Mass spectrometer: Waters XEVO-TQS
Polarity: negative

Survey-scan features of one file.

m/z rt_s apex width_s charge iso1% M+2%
450.237 317 3.0e6 53 - - -
146.731 317 2.8e6 53 - - -
449.853 317 2.7e6 50 - - -
314.590 317 2.1e6 34 - - -
115.360 317 1.6e6 32 - - -
283.414 320 9.1e6 145 - - -
125.860 320 7.1e6 87 - - -
310.941 320 5.8e6 150 - - -
303.516 320 3.6e6 55 - - -
450.302 320 3.5e6 63 - - -
208.064 320 3.4e6 21 - - -
150.573 320 2.8e6 69 - - -
284.374 320 2.8e6 66 - - -
284.054 320 2.8e6 100 - - -
207.616 320 2.7e6 82 - - -
478.083 320 2.7e6 119 - - -
478.019 320 2.6e6 34 - - -
303.195 320 2.5e6 32 - - -
477.955 320 2.4e6 29 - - -
225.861 320 2.2e6 16 - - -
478.659 320 2.2e6 42 - - -
305.820 320 2.2e6 58 - - -
301.339 320 1.5e6 24 - - -
217.667 320 1.4e6 24 - - -
114.400 323 9.7e6 148 - - -
212.609 323 7.2e6 71 - - -
216.386 323 6.1e6 55 - - -
125.732 323 5.4e6 87 - - -
325.409 323 4.2e6 95 - - -
207.488 323 2.5e6 116 - - -
146.987 323 1.8e6 21 - - -
282.710 325 9.1e6 69 - - -
212.801 325 8.2e6 92 - - -
212.929 325 6.7e6 177 - - -
255.502 325 6.0e6 126 - - -
217.411 325 4.4e6 34 - - -
61.771 325 4.3e6 37 - - -
254.606 325 3.9e6 69 - - -
449.917 325 3.4e6 92 - - -
255.950 325 3.2e6 108 - - -
303.387 325 3.0e6 108 - - -
200.958 325 2.6e6 63 - - -
283.990 325 2.4e6 163 - - -
256.142 325 2.4e6 42 - - -
256.462 325 2.2e6 29 - - -
200.573 325 2.0e6 26 - - -
305.244 325 2.0e6 79 - - -
297.306 325 1.8e6 142 - - -
61.451 325 1.8e6 21 - - -
301.275 325 1.4e6 32 - - -
203.326 328 6.4e6 179 - - -
150.765 328 4.1e6 69 - - -
165.106 328 3.9e6 66 - - -
205.247 328 3.4e6 121 - - -
165.234 328 3.3e6 24 - - -
283.862 328 3.3e6 47 - - -
283.798 328 3.2e6 69 - - -
303.772 328 3.2e6 45 - - -
310.493 328 3.2e6 53 - - -
303.708 328 3.1e6 53 - - -
292.761 328 2.6e6 37 - - -
301.979 328 2.0e6 29 - - -
150.509 328 2.0e6 32 - - -
164.850 331 5.5e6 24 - - -
165.298 331 2.9e6 32 - - -
478.339 331 2.6e6 53 - - -
282.582 331 2.5e6 66 - - -
146.667 331 2.5e6 61 - - -
218.179 331 2.4e6 18 - - -
175.029 331 2.0e6 40 - - -
200.637 331 1.8e6 47 - - -
295.065 331 1.8e6 53 - - -
293.017 331 1.7e6 13 - - -
478.595 331 1.7e6 37 - - -
282.774 333 9.4e6 134 - - -
312.478 333 3.7e6 42 - - -
312.414 333 3.6e6 53 - - -
164.529 333 3.1e6 37 - - -
294.873 333 3.0e6 61 - - -
223.749 333 2.8e6 66 - - -
304.028 333 2.5e6 37 - - -
292.441 333 2.4e6 87 - - -
221.764 333 2.2e6 55 - - -
127.588 333 1.9e6 45 - - -
95.064 333 1.5e6 24 - - -
146.603 333 1.5e6 16 - - -
212.481 336 6.6e6 66 - - -
212.545 336 6.3e6 84 - - -
165.042 336 5.4e6 21 - - -
164.978 336 5.2e6 40 - - -
207.936 336 4.3e6 50 - - -
164.658 336 4.2e6 21 - - -
212.289 336 3.5e6 61 - - -
223.941 336 2.6e6 134 - - -
224.005 336 2.6e6 26 - - -
305.884 336 2.3e6 29 - - -
325.601 336 1.8e6 37 - - -
216.258 336 1.8e6 32 - - -
215.298 336 1.1e6 29 - - -
203.390 338 8.6e6 174 - - -
210.561 338 6.3e6 8 - - -
210.817 338 4.5e6 11 - - -
223.813 338 3.1e6 66 - - -
221.316 338 2.3e6 24 - - -
212.225 338 2.2e6 119 - - -
120.930 338 1.8e6 21 - - -
156.911 338 1.3e6 24 - - -
204.095 341 9.9e6 166 - - -
124.067 341 8.7e6 76 - - -
164.786 341 4.8e6 34 - - -
125.540 341 4.5e6 26 - - -
449.981 341 3.8e6 108 - - -
297.178 341 3.2e6 50 - - -
204.287 341 3.2e6 21 - - -
256.270 341 2.9e6 55 - - -
305.756 341 2.7e6 42 - - -
174.773 341 2.7e6 40 - - -
207.424 341 2.6e6 29 - - -
477.827 341 2.1e6 111 - - -
314.270 341 2.0e6 45 - - -
314.718 341 1.9e6 53 - - -
120.802 341 1.8e6 24 - - -
478.019 341 1.7e6 13 - - -
314.334 341 1.7e6 53 - - -
206.143 344 7.5e6 105 - - -
478.531 344 2.4e6 82 - - -
314.847 344 2.1e6 66 - - -
120.674 344 2.1e6 37 - - -
121.058 344 1.9e6 103 - - -
120.738 344 1.9e6 26 - - -
121.122 344 1.9e6 32 - - -
301.403 344 1.5e6 16 - - -
221.508 344 1.4e6 21 - - -
225.797 344 1.3e6 13 - - -
255.438 346 7.0e6 140 - - -
325.345 346 5.2e6 76 - - -
61.899 346 4.8e6 87 - - -
124.195 346 4.5e6 26 - - -
296.794 346 3.6e6 40 - - -
207.744 346 3.5e6 84 - - -
303.644 346 3.2e6 50 - - -
120.866 346 2.7e6 40 - - -
303.964 346 2.1e6 29 - - -
94.680 346 2.0e6 55 - - -
120.610 346 1.6e6 24 - - -
312.222 349 4.2e6 16 - - -
120.994 349 3.3e6 37 - - -
449.725 349 3.2e6 119 - - -
292.761 349 3.1e6 53 - - -
292.633 349 2.9e6 97 - - -
292.505 349 2.8e6 32 - - -
174.709 349 2.0e6 32 - - -
172.980 349 1.6e6 21 - - -
172.852 349 1.6e6 26 - - -
478.659 349 1.5e6 24 - - -
326.241 349 1.5e6 45 - - -
324.577 352 3.8e6 50 - - -
164.593 352 3.7e6 42 - - -
312.286 352 3.1e6 119 - - -
312.606 352 2.9e6 105 - - -
312.670 352 2.3e6 76 - - -
200.701 352 2.2e6 16 - - -
256.334 352 1.9e6 97 - - -
119.073 352 1.8e6 13 - - -
325.729 352 1.6e6 26 - - -
172.532 352 1.6e6 21 - - -
297.498 352 1.3e6 18 - - -
311.262 354 5.2e6 100 - - -
114.336 354 5.1e6 124 - - -
305.692 354 2.7e6 37 - - -
324.513 354 2.4e6 116 - - -
121.186 354 2.2e6 45 - - -
253.197 354 1.7e6 45 - - -
294.617 357 3.5e6 16 - - -
303.836 357 2.7e6 103 - - -
206.335 357 2.1e6 16 - - -
477.955 357 2.1e6 113 - - -
127.524 357 1.8e6 16 - - -
127.717 357 1.3e6 40 - - -
203.518 360 1.0e7 190 - - -
338.661 360 2.7e6 21 - - -
127.909 360 1.9e6 40 - - -
217.923 360 1.6e6 24 - - -
256.142 362 3.3e6 26 - - -
312.798 362 3.2e6 21 - - -
312.926 362 3.0e6 55 - - -
256.206 362 2.4e6 126 - - -
314.462 362 2.1e6 58 - - -
62.155 365 3.9e6 126 - - -
478.339 365 2.6e6 29 - - -
292.312 365 2.3e6 47 - - -
127.973 365 1.9e6 55 - - -
119.009 365 1.5e6 21 - - -
299.162 365 1.3e6 16 - - -
301.531 365 1.3e6 37 - - -
256.014 365 1.2e6 16 - - -
205.439 367 7.9e6 158 - - -
213.185 367 3.4e6 69 - - -
292.697 367 3.2e6 105 - - -
292.377 367 2.7e6 90 - - -
